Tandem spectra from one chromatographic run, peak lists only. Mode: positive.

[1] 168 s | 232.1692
52.9998 3
55.0126 7
56.0186 3
66.9774 3
67.0109 9
68.0051 10
76.9924 8
77.9929 4
79.0093 4
81.0247 24
82.0197 8
91.0082 13
92.0090 7
95.9976 100
105.0181 10
107.0374 6
110.0102 12
159.0442 3

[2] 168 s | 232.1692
56.0090 7
66.9771 8
66.9981 9
67.0107 14
68.0064 15
76.9928 7
79.0099 9
81.0261 26
82.0218 11
83.9967 10
95.0380 9
95.9979 100
96.9992 8
105.0221 16
110.0101 11
119.0390 8
122.0083 7
123.0659 13

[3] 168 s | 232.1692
55.0141 14
57.0300 7
67.0107 11
68.0065 13
77.9875 5
78.9769 4
79.0081 8
81.0261 31
82.0220 8
83.9978 10
92.0008 5
93.0241 8
95.9969 100
97.0005 7
105.0221 5
110.0100 14
117.0192 5
123.0653 9

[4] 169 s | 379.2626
55.0139 46
57.0287 8
69.0269 100
70.0309 7
81.0254 16
83.0385 4
95.0384 13
109.0509 6
117.0189 5
119.0340 5
147.0314 4
155.0323 6
169.0464 5
181.0474 6
195.0613 7
207.0602 5
221.0749 5
351.2146 5

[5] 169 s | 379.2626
55.0143 52
57.0306 9
67.0118 5
69.0271 100
70.0307 7
81.0243 13
95.0400 7
109.0520 5
141.0154 6
159.0308 5
167.0345 6
179.0322 8
180.0371 5
193.0483 5
194.0496 6
195.0642 5
219.0606 5
225.0738 9

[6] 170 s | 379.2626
55.0144 31
57.0301 11
67.0110 10
69.0267 100
70.0289 6
81.0234 16
95.0388 10
107.0357 6
114.9862 4
129.0180 4
154.9951 3
155.0306 8
167.0290 9
173.0047 6
181.0534 5
193.0480 6
194.0462 4
211.0584 4

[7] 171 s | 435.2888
55.0138 100
57.0294 51
67.0106 25
69.0279 75
81.0254 27
83.0389 47
95.0379 32
141.0173 30
167.0327 27
179.0311 27
181.0098 28
181.0479 40
193.0472 48
195.0271 58
207.0270 84
221.0430 31
223.0548 29
231.0632 29

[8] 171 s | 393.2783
55.0129 84
57.0289 100
69.0260 93
70.0280 18
83.0381 55
95.0359 20
105.0191 22
109.0497 19
147.0251 17
159.0235 23
179.0279 23
181.0454 22
193.0452 19
195.0253 40
195.0625 21
197.0396 24
225.0342 18
232.0664 18

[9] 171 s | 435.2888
55.0135 100
57.0296 45
67.0090 25
69.0253 79
83.0399 41
93.0233 24
95.0360 42
141.0151 24
167.0302 37
179.0292 46
181.0075 30
181.0492 34
193.0453 28
195.0269 48
207.0247 56
221.0398 31
231.0600 24
249.0712 22

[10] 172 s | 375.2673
55.0518 66
57.0684 15
69.0679 100
83.0826 24
93.0658 14
107.0834 17
123.1099 17
141.0658 17
167.0819 34
178.0778 22
179.0811 56
181.0608 13
193.0998 31
205.0967 16
206.1020 14
207.0783 25
209.0941 15
215.0810 13

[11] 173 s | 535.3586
56.0115 42
91.0063 33
93.0198 85
95.0421 36
98.9375 38
104.0622 48
109.0587 35
110.9976 35
121.0517 64
122.0546 37
135.0629 33
141.0118 32
184.0149 38
209.0662 40
244.1162 100
272.1041 59
288.1066 35
316.1036 44

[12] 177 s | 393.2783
55.0153 35
57.0298 23
67.0116 5
69.0274 100
71.0428 7
79.0101 6
81.0245 14
83.0413 21
91.0079 5
95.0383 17
107.0357 10
129.0173 5
131.0359 5
154.9935 6
169.0481 5
178.0229 5
195.0620 5
221.0788 7

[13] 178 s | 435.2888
55.0135 35
57.0282 15
69.0256 100
71.0413 6
81.0232 12
83.0378 25
95.0361 10
121.0506 5
141.0161 7
153.0144 9
154.9945 18
193.0480 8
194.0460 5
205.0444 5
206.0522 6
231.0578 7
233.0740 7
375.2206 8

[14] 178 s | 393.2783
55.0139 22
57.0303 28
67.0117 8
69.0267 100
70.0289 6
72.0427 6
81.0246 11
83.0410 29
91.0068 5
93.0233 4
107.0356 5
109.0514 8
165.0182 5
179.0289 4
180.0430 5
193.0495 7
197.0414 6
231.0646 4

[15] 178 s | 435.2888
55.0138 17
57.0295 21
69.0272 100
70.0285 10
81.0239 8
83.0398 13
93.0251 6
95.0396 7
107.0370 14
121.0503 7
141.0190 7
154.9959 8
157.0139 8
179.0311 7
197.0378 6
205.0444 5
239.1058 6
245.0797 5

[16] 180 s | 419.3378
72.0384 20
107.0380 24
107.9964 17
114.0531 53
121.0506 14
123.0686 46
149.0539 37
149.0802 43
150.0396 83
164.0556 35
192.0594 68
206.0984 16
222.0932 26
244.1158 15
286.1654 91
287.1656 15
345.2139 100
346.2174 18

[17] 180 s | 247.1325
50.9845 3
54.9787 3
67.0123 8
76.9943 4
91.0092 3
93.0249 5
95.0393 18
105.0214 11
107.0029 5
108.0073 12
108.9775 3
109.0503 3
115.0024 3
117.0209 3
119.0350 6
121.0150 6
123.0314 100
124.0373 4

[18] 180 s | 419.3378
72.0385 19
93.0225 28
107.0375 20
121.0496 17
123.0665 48
149.0560 35
149.0788 33
150.0400 52
164.0534 29
189.0482 19
192.0592 79
206.0775 27
222.0934 40
286.1617 100
287.1684 19
328.1804 19
345.2130 69
346.2155 17

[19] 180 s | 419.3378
72.0375 27
93.0215 20
107.0357 19
114.0526 67
123.0656 77
149.0792 29
150.0420 64
151.0435 33
164.0547 43
192.0580 97
193.0600 23
206.0821 22
206.1018 25
222.0896 36
244.1138 23
286.1664 100
345.2166 72
346.2160 24

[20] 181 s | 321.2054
52.9981 7
56.0157 4
67.0107 7
69.0269 5
70.9692 5
79.0067 8
80.9871 6
81.0232 9
83.0040 5
91.0065 5
95.0381 10
108.9794 10
109.0491 5
123.0294 100
124.0325 12
138.0541 9
145.0482 4
148.0240 4

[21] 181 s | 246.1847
52.9977 10
55.0130 14
57.0277 9
67.0131 18
76.9941 17
79.0079 22
81.0106 9
81.0244 49
91.0060 22
93.0210 21
95.0414 10
105.0219 24
107.0362 24
110.0102 100
111.0148 11
123.0287 43
123.0671 8
124.0284 32

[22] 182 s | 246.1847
67.0108 19
70.0189 18
76.9934 31
77.9933 11
79.0083 43
81.0265 25
82.0257 16
91.0088 37
95.0385 25
96.0322 23
105.0193 24
107.0354 11
110.0104 100
119.0357 12
123.0295 9
124.0243 31
129.0165 10
133.0497 12

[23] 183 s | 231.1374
55.0145 34
64.9958 39
76.9937 27
79.0097 69
91.0076 100
95.9961 23
103.0048 26
105.0225 75
107.0365 22
115.0048 30
127.0027 27
128.0136 36
129.0192 21
131.9989 24
141.0189 29
142.0219 27
155.0297 30
159.0220 24

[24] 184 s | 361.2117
56.0091 17
69.0266 22
83.9992 40
87.9920 33
91.0067 28
95.0414 23
107.0348 33
119.0401 25
121.0507 32
123.0658 32
129.9995 27
137.0201 100
149.0807 28
161.0754 18
165.9950 19
187.0921 29
244.1171 17
273.1446 32

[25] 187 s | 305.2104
55.0145 52
57.0283 58
67.0117 62
79.0092 92
81.0237 59
91.0066 56
93.0242 36
95.0384 40
105.0215 100
107.0353 41
117.0180 46
119.0339 94
121.0514 49
131.0307 31
133.0486 52
143.0323 53
159.0662 42
171.0602 36

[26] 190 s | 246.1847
55.0144 7
57.0291 6
67.0130 12
68.0061 8
79.0085 9
81.0088 8
81.0242 24
91.0069 21
93.0232 6
94.0173 5
95.0389 4
96.0330 12
105.0225 6
110.0114 100
111.0159 8
123.0618 7
124.0252 23
164.0530 5

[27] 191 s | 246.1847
57.0298 8
67.0121 24
69.0262 12
79.0111 7
81.0247 12
82.0249 8
91.0084 19
93.0234 12
94.0175 9
95.0385 10
96.0347 17
105.0193 6
107.0351 26
110.0106 100
111.0166 17
119.0397 8
123.0684 8
124.0256 30

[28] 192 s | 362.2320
55.0133 48
57.0279 86
69.0252 100
81.0241 47
91.0073 44
119.0341 41
120.0370 42
133.0474 56
143.0319 56
145.0509 56
147.0280 50
155.0308 41
158.0445 39
170.0558 44
171.0643 76
175.0214 60
185.0772 42
260.1081 54

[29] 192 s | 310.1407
83.0366 21
105.0236 9
108.9546 19
117.0144 9
130.9815 42
154.0319 27
155.0288 86
157.0404 8
171.0229 8
181.0474 100
183.0239 49
183.0628 11
189.0152 15
199.0530 27
209.0629 14
217.0560 27
224.0196 15
254.1303 41

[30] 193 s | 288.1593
55.0143 94
67.0112 38
69.0284 43
82.0219 30
105.0206 85
129.0177 28
132.0386 31
133.0494 46
134.0068 37
141.0204 33
142.0250 37
143.0336 39
144.0297 46
145.0113 27
155.0308 57
157.0457 45
158.0433 100
186.0367 27

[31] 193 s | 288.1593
55.0130 43
69.0266 52
91.0060 100
92.0092 54
94.0192 49
105.0215 81
117.0186 47
130.0193 88
133.0516 50
143.0320 60
144.0311 53
156.0392 54
158.0416 100
160.0216 39
161.0233 46
172.0549 63
174.0455 46
186.0333 87

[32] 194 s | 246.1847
55.0140 10
57.0290 5
57.9873 8
67.0102 23
68.0140 9
79.0074 21
81.0241 35
82.0219 6
94.0168 6
95.0411 5
96.0381 7
98.0118 12
105.0210 14
107.0352 7
108.0310 7
110.0103 100
111.0137 22
124.0254 30

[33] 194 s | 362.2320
69.0262 57
81.0246 92
83.0398 40
105.0212 44
119.0358 78
120.0352 42
121.0494 100
133.0469 60
145.0536 38
147.0260 42
157.0089 48
157.0458 57
158.0385 34
159.0243 39
166.0314 47
185.0749 52
242.0993 47
260.1071 74

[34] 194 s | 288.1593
55.0139 83
57.0296 69
83.0392 51
105.0207 91
115.0033 58
117.0170 65
118.0152 47
119.0336 70
131.0175 60
133.0490 70
143.0185 48
144.0271 100
156.0356 56
157.0121 72
157.0473 83
158.0499 48
174.0361 91
186.0297 49

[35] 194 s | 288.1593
55.0143 29
67.0097 39
69.0242 26
76.9933 29
79.0101 51
80.0118 27
91.0076 30
93.0240 18
117.0181 22
122.0100 33
128.0101 25
129.0195 32
133.0480 30
143.0327 100
144.0315 30
145.0487 39
158.0423 23
186.0356 24

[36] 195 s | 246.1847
57.9879 16
66.9970 9
67.0094 6
79.0086 9
80.0031 6
81.0248 44
83.0025 7
91.0098 12
96.0352 7
105.0191 17
107.0332 16
110.0106 100
111.0156 8
119.0334 7
124.0245 30
125.0269 12
133.0509 7
146.0543 11

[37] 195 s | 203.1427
55.0129 35
67.0107 42
76.9966 92
79.0088 86
91.0070 100
103.0063 75
105.0216 48
115.0037 43
117.0186 43
119.0361 22
119.1496 19
121.0111 23
127.0028 29
128.0101 52
131.0332 23
142.0250 32
145.0118 21
145.0515 19

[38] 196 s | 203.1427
52.9989 11
54.9772 19
55.0148 11
69.0261 13
76.9936 60
79.0084 23
91.0071 100
92.0108 19
103.0065 16
105.0221 47
115.0031 15
116.0088 12
117.0203 11
119.0341 29
128.0086 18
132.0379 13
139.0740 10
142.0242 11

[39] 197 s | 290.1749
55.0446 32
67.0428 39
69.0590 36
77.0285 36
79.0441 44
80.0385 30
81.0586 73
91.0444 61
93.0581 100
95.0743 29
105.0557 42
107.0736 71
108.0335 46
109.0889 37
117.0567 44
119.0729 31
131.0729 30
164.0907 53

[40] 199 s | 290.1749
55.0131 99
57.9869 30
67.0110 67
69.0263 46
76.9931 33
80.0024 31
93.0236 40
94.0160 29
95.0358 42
105.0217 100
107.0377 33
107.9939 56
108.0377 33
117.0216 43
119.0340 92
131.0334 42
133.0484 41
145.0472 42

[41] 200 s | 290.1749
55.0146 66
57.9873 31
67.0124 45
79.0098 47
81.0249 47
91.0097 40
94.0201 27
95.0388 42
105.0214 89
106.0270 25
107.0372 30
107.9959 51
119.0358 100
121.0509 32
131.0351 28
133.0504 26
140.0164 26
150.0393 48

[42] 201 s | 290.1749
57.9883 20
64.9951 17
69.0262 22
79.0110 36
81.0245 33
91.0073 55
93.0116 22
105.0207 100
106.0236 30
107.0359 36
107.9946 42
109.0379 19
119.0369 36
121.0505 16
131.0332 51
133.0521 27
137.9989 18
161.0874 24

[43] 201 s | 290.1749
55.0140 89
57.9868 71
60.0028 41
67.0112 25
69.0253 40
76.9952 26
79.0086 50
80.0025 25
81.0240 41
91.0070 68
93.0217 38
107.0363 42
107.9938 68
110.0082 35
119.0348 100
122.0105 25
131.0304 29
133.0505 29

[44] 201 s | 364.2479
55.0146 46
69.0258 58
87.9913 80
105.0206 100
107.0392 38
107.9949 70
110.0479 38
119.0350 55
131.0317 72
135.0321 35
135.9827 37
145.0468 99
148.0581 34
161.0785 58
175.0908 38
187.0941 60
220.0338 43
262.1304 44

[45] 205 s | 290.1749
52.9989 27
55.0145 57
57.0304 18
67.0115 23
69.0269 24
80.0048 35
81.0239 40
82.9675 17
93.0229 44
94.0182 22
95.0392 19
105.0209 36
107.0362 73
107.9955 100
121.0487 16
122.0096 15
145.0484 28
244.1111 14

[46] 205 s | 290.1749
52.9995 24
67.0119 32
69.0257 27
79.0074 26
80.0038 29
81.0265 26
91.0092 40
93.0220 79
94.0167 35
95.0357 45
96.0336 32
96.9793 25
107.0362 38
107.9946 100
110.0078 37
119.0357 39
121.0480 28
122.0131 30

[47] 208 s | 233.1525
54.9754 39
55.0139 55
67.0121 40
68.0135 28
76.9935 66
79.0109 100
81.0241 45
91.0064 82
93.0219 60
95.0369 20
104.0106 25
105.0213 55
117.0198 33
119.0349 29
121.0139 23
128.0129 29
132.0343 22
145.0461 24

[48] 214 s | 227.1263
55.0418 2
65.0276 12
77.0271 100
78.0312 8
79.0423 1
91.0437 23
92.0428 6
93.0554 9
103.0393 6
104.0451 4
115.0444 2
121.0502 3
128.0458 1
143.0648 3
152.0443 4
166.0656 4
171.0648 3

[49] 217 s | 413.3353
55.0099 21
55.0471 22
57.0627 36
69.0623 100
71.0775 42
79.0472 24
81.0612 53
83.0772 52
89.0508 21
93.0608 47
95.0757 19
105.0607 27
107.0767 42
109.0919 32
119.0762 17
121.0559 28
121.0925 53
173.0841 19

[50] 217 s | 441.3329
55.0468 55
57.0633 31
69.0612 100
81.0608 17
83.0781 45
95.0759 31
105.0580 32
107.0748 31
109.0895 21
121.0529 15
121.0894 37
135.1091 19
159.1038 15
185.0813 15
187.1017 20
189.0791 14
191.0957 18
199.0996 27

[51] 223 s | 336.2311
55.0133 4
57.0279 7
67.0107 4
79.0074 7
81.0239 25
93.0213 4
95.0380 9
103.0046 7
105.0211 100
106.0226 19
107.0354 9
110.0109 13
123.0652 14
133.0482 4
152.9886 4
186.0729 5
200.0516 8
201.0560 6

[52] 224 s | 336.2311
55.0133 3
67.0105 3
68.0141 3
79.0091 6
81.0238 20
91.0075 2
95.0380 5
105.0216 100
106.0232 10
107.0348 4
121.0529 2
122.0109 2
123.0664 16
124.0231 3
135.0636 2
160.0618 2
186.0702 2
200.0495 7

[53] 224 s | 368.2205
81.0266 46
93.0238 96
107.0358 95
121.0494 44
131.9920 72
133.0491 44
134.0068 42
135.0670 51
146.0079 84
158.0096 100
159.0139 77
162.0038 46
170.0086 51
171.0128 65
172.0240 86
185.9994 58
280.1125 40
281.1179 47

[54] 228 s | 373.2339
56.9937 46
57.0290 100
67.0117 49
69.0261 45
71.0094 35
79.0074 40
85.0534 38
86.9944 46
91.0076 50
93.0234 100
94.0135 45
95.0381 25
110.0234 30
119.0307 23
126.0012 51
157.0444 34
222.0524 27
235.0901 27

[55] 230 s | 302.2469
55.0522 16
57.0674 15
69.0669 8
79.0508 7
81.0670 34
91.0519 8
95.0827 20
96.0416 16
105.0672 12
107.0837 13
110.0580 100
119.0816 9
121.1003 8
123.1150 27
124.0742 16
124.1156 9
154.1201 9
180.1345 20

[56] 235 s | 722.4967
81.0692 3
95.0871 2
123.1170 11
133.1022 2
137.1321 3
154.0483 4
173.0944 3
237.2157 3
244.1691 19
245.1700 5
272.1603 3
290.1764 100
291.1762 21
292.1808 5
379.2952 5
379.3395 2
387.3156 2
397.3177 2

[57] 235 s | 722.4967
121.1035 2
123.1175 7
124.1171 3
149.1324 5
154.0511 4
168.0651 3
191.1023 3
220.0933 3
234.1081 3
237.2171 2
244.1694 17
245.1712 4
267.1690 3
290.1751 100
291.1806 16
292.1806 4
379.2995 5
397.3091 3

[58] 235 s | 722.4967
81.0706 4
93.0694 3
109.0990 3
123.1196 7
154.0469 4
168.0653 3
173.0960 6
176.1150 4
181.1164 3
191.1037 5
220.0997 3
244.1697 14
245.1792 4
290.1759 100
291.1781 20
292.1851 5
379.2965 5
470.2897 4

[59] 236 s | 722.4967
57.0687 4
81.0669 5
83.0820 3
95.0839 3
122.0587 3
123.1141 10
142.0434 3
154.0449 4
173.0891 5
244.1676 16
245.1660 4
272.1583 4
290.1729 100
291.1759 19
292.1874 3
312.1519 3
379.2975 3
380.3038 3

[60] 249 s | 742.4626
57.0335 3
59.0594 1
69.0710 2
107.0811 4
146.0577 2
206.1208 3
233.0562 2
244.1749 1
263.1042 3
272.1588 1
312.1556 100
313.1588 24
314.1573 2
441.3147 1
453.2943 13
454.2929 9
477.8338 1
742.4642 67

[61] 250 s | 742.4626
79.9127 2
117.0713 2
137.0596 3
140.0431 3
147.0768 2
161.1352 2
168.0782 3
283.1710 2
287.1236 3
312.1577 100
313.1615 18
314.1682 9
348.1110 3
351.2664 2
453.2950 18
454.2980 7
591.4526 3
742.4648 65

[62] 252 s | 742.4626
57.0335 3
154.0871 3
162.0181 3
176.1473 3
184.0680 3
236.1309 3
244.1638 3
275.1436 3
312.1545 100
312.9311 3
313.1613 16
314.1658 7
435.2829 3
439.2859 3
453.2970 15
454.3174 3
715.3145 3
742.4609 47

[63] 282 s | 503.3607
120.0815 4
121.1038 8
123.1168 12
136.0764 21
137.0863 9
138.0908 5
150.0912 13
192.1404 5
215.1454 6
244.1672 5
246.1844 8
270.1830 19
272.2001 100
273.2075 19
274.2158 8
289.2279 5
301.1785 4
503.3635 12

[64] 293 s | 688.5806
57.0673 7
81.0682 5
89.0626 7
99.0788 4
102.1245 8
152.0706 5
159.1155 8
175.1104 5
241.1199 4
244.1654 7
246.1895 6
253.1513 4
326.1814 4
423.2304 5
504.4106 7
505.4022 5
546.4024 5
688.5842 100

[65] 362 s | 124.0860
51.9396 14
54.0356 5
57.9344 100
59.9306 7
66.0331 9
67.0161 14
67.0501 9
67.9312 5
68.9313 13
71.9893 22
94.0622 8

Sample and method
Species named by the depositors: Marine sponges, algae and tunicates
Study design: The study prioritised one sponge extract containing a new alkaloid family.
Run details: material: marine sponge n-BuOH extract; extract: n-BuOH partition of EtOH extract; method: UPLC-QTOF MS/MS, Agilent 6545
Title: Marine Specimens Lab
Repository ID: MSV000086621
